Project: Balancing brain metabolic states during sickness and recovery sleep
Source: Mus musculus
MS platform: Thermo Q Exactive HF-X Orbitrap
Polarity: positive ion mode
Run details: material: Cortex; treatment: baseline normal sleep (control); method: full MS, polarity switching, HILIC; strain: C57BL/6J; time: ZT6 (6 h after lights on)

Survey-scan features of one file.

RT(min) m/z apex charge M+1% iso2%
8.57 139.1116 7.2e5 - - -
8.59 127.0189 3.6e6 - - -
8.59 361.0868 3.6e6 - - -
8.59 98.9841 3.4e6 - - -
8.59 261.6044 3.3e6 - - -
8.59 233.1130 2.3e6 - - -
8.59 86.0962 1.8e6 - - -
8.59 259.0781 1.3e6 - - -
8.59 469.1970 9.0e5 - - -
8.59 440.0607 8.7e5 - - -
8.59 126.4343 8.6e5 - - -
8.59 125.6114 8.2e5 - - -
8.59 251.0678 7.1e5 - - -
8.59 128.0057 4.7e5 - - -
8.61 515.2120 3.8e6 - - -
8.61 336.0868 3.0e6 - - -
8.61 259.3197 2.9e6 - - -
8.61 256.9081 2.6e6 - - -
8.61 127.0280 1.2e6 - - -
8.61 166.0621 8.4e5 - - -
8.61 71.0723 5.5e5 - - -
8.63 126.0250 4.4e6 - - -
8.63 126.0258 3.5e6 - - -
8.67 230.0955 5.4e6 - - -
8.69 215.0693 3.5e6 - - -
8.69 343.1640 3.2e6 - - -
8.69 87.0785 2.1e6 - - -
8.69 186.1058 1.5e6 - - -
8.72 131.6352 2.2e6 - - -
8.72 91.0582 2.0e6 - - -
8.72 132.5203 1.7e6 - - -
8.72 94.0619 1.5e6 - - -
8.74 264.1428 3.0e6 - - -
8.74 72.0551 2.3e6 - - -
8.74 238.9671 1.1e6 - - -
8.76 87.0787 3.5e6 - - -
8.76 65.7853 1.8e6 - - -
8.76 65.7858 1.3e6 - - -
8.78 349.0667 2.8e6 - - -
8.78 350.0741 2.5e6 - - -
8.78 115.0501 2.4e6 - - -
8.78 87.0160 2.1e6 - - -
8.78 72.0553 1.9e6 - - -
8.78 87.0168 1.6e6 - - -
8.80 132.5188 5.8e6 - - -
8.80 131.6365 5.3e6 - - -
8.80 115.0694 1.1e6 - - -
8.82 348.1216 9.4e5 - - -
8.84 695.1324 4.9e6 - - -
8.84 260.1349 8.7e5 - - -
8.85 261.1441 3.8e6 - - -
8.85 426.0467 1.9e6 - - -
8.89 83.0603 4.4e6 - - -
8.89 255.1447 2.1e6 - - -
8.89 110.0269 1.6e6 - - -
8.91 147.0610 3.7e6 - - -
8.91 189.1232 2.9e6 - - -
8.91 308.0787 2.7e6 - - -
8.91 291.0640 2.4e6 - - -
8.91 112.9997 1.3e6 - - -
8.91 519.1785 1.2e6 - - -
8.91 259.1131 1.1e6 - - -
8.93 615.1737 6.2e6 1 26 -
8.93 132.0899 5.3e6 - - -
8.93 77.0212 4.7e6 - - -
8.93 309.0884 3.9e6 - - -
8.93 162.0218 2.5e6 - - -
8.93 245.0587 1.4e6 - - -
8.93 115.0753 7.6e5 - - -
8.95 542.0674 5.7e6 1 12 -
8.95 233.0588 4.7e6 - - -
8.95 147.0639 4.4e6 - - -
8.95 77.0219 3.2e6 - - -
8.95 120.0654 2.6e6 - - -
8.95 524.0569 2.2e6 - - -
8.95 290.0801 1.4e6 - - -
8.95 100.0214 1.4e6 - - -
8.95 73.7891 1.2e6 - - -
8.95 177.0544 8.4e5 - - -
8.95 73.7897 6.1e5 - - -
8.97 428.0359 1.9e6 - - -
8.97 142.0320 1.3e6 - - -
8.97 170.0922 1.2e6 - - -
8.97 236.1125 7.7e5 - - -
8.97 76.0204 4.8e5 - - -
8.98 132.0541 6.2e6 - - -
8.98 308.1006 2.4e6 - - -
8.98 454.1595 1.4e6 - - -
8.98 358.1634 1.3e6 - - -
8.98 74.0599 4.9e5 - - -
9.00 130.0583 1.8e6 - - -
9.00 130.0424 1.3e6 - - -
9.02 346.0461 8.0e5 - - -
9.04 147.0658 5.1e6 - - -
9.04 147.0923 4.9e6 - - -
9.04 330.0723 3.3e6 - - -
9.04 131.0468 3.2e6 - - -
9.04 147.0840 3.0e6 - - -
9.04 112.0392 1.3e6 - - -
9.04 107.0603 6.1e5 - - -
9.06 146.5590 1.9e6 - - -
9.06 169.0582 1.6e6 - - -
9.06 130.4822 9.3e5 - - -
9.06 172.0603 7.9e5 - - -
9.08 147.5377 1.1e6 - - -
9.08 85.0413 7.1e5 - - -
9.08 238.9597 5.0e5 - - -
9.10 127.0389 1.4e6 - - -
9.10 145.0494 9.9e5 - - -
9.10 212.0695 4.9e5 - - -
9.11 149.0574 4.5e6 - - -
9.11 85.0283 2.9e6 - - -
9.11 131.0338 2.3e6 - - -
9.11 105.0674 2.1e6 - - -
9.11 425.0436 2.0e6 - - -
9.11 367.1493 1.8e6 - - -
9.11 351.0329 1.0e6 - - -
9.11 170.0423 9.9e5 - - -
9.11 97.0284 8.6e5 - - -
9.11 236.1125 6.4e5 - - -
9.11 214.0989 4.5e5 - - -
9.11 338.3413 4.1e5 - - -
9.13 490.1758 6.0e6 1 22 -
9.13 365.1049 2.5e6 - - -
9.13 295.1130 1.5e6 - - -
9.13 136.0636 5.8e5 - - -
9.13 213.0939 5.2e5 - - -
9.15 251.1233 8.0e5 - - -
9.15 266.1230 7.3e5 - - -
9.17 80.0494 4.9e6 1 7 -
9.17 128.0705 2.8e6 - - -
9.17 82.0650 2.3e6 - - -
9.17 87.0373 1.4e6 - - -
9.17 87.0506 1.1e6 - - -
9.17 215.0940 4.3e5 - - -
9.19 194.0844 5.1e6 - - -
9.19 315.1578 2.7e6 - - -
9.19 68.0495 2.3e6 - - -
9.19 87.0502 1.4e6 - - -
9.19 446.1860 1.3e6 - - -
9.19 768.1209 8.6e5 - - -
9.19 103.7623 4.8e5 - - -
9.19 156.1382 3.5e5 - - -
9.21 105.0675 3.8e6 - - -
9.21 184.0921 3.1e6 1 15 -
9.21 184.0576 1.2e6 - - -
9.21 207.1336 1.1e6 - - -
9.21 427.1054 1.1e6 - - -
9.21 256.0925 1.0e6 - - -
9.21 146.1312 7.6e5 - - -
9.21 470.1431 6.4e5 - - -
9.23 326.0214 3.2e6 - - -
9.23 206.0551 2.0e6 - - -
9.23 184.0866 1.5e6 - - -
9.23 184.0611 9.9e5 - - -
9.23 491.1562 7.4e5 - - -
9.24 124.9997 5.8e6 - - -
9.24 86.0963 2.9e6 - - -
9.24 98.9841 2.6e6 - - -
9.24 491.0767 7.6e5 - - -
9.24 123.1166 6.3e5 - - -
9.24 166.0973 5.9e5 - - -
9.24 389.1204 5.8e5 - - -
9.26 279.1182 4.2e6 1 12 -
9.26 185.0702 3.6e6 - - -
9.26 395.1605 1.3e6 - - -
9.26 265.1027 9.3e5 - - -
9.26 156.0418 9.1e5 - - -
9.26 245.1128 9.1e5 - - -
9.26 348.0035 5.0e5 - - -
9.28 74.0235 6.2e6 - - -
9.28 134.0564 1.8e6 - - -
9.28 423.0738 1.5e6 - - -
9.28 186.0797 1.2e6 - - -
9.28 323.1080 6.9e5 - - -
9.28 183.3489 5.7e5 - - -
9.28 158.1378 3.4e5 - - -
9.30 184.0943 5.4e6 - - -
9.30 399.1286 2.8e6 - - -
9.30 176.0480 2.3e6 - - -
9.30 176.0407 1.2e6 - - -
9.30 176.7364 8.1e5 - - -
9.30 175.3773 7.7e5 - - -
9.30 184.8014 7.4e5 - - -
9.30 194.1175 5.5e5 - - -
9.32 351.1028 3.7e6 1 17 -
9.32 135.0416 1.6e6 - - -
9.32 193.0818 1.5e6 - - -
9.32 184.0551 1.1e6 - - -
9.32 98.0600 1.0e6 - - -
9.32 157.0607 8.5e5 - - -
9.32 99.0075 8.4e5 - - -
9.32 345.1052 7.7e5 - - -
9.32 263.0499 5.2e5 - - -
9.32 179.0483 4.8e5 - - -
9.34 180.0686 5.5e6 - - -
9.34 98.0236 5.2e6 - - -
9.34 177.0525 4.2e6 - - -
9.34 70.0287 4.2e6 - - -
9.34 144.0654 3.8e6 - - -
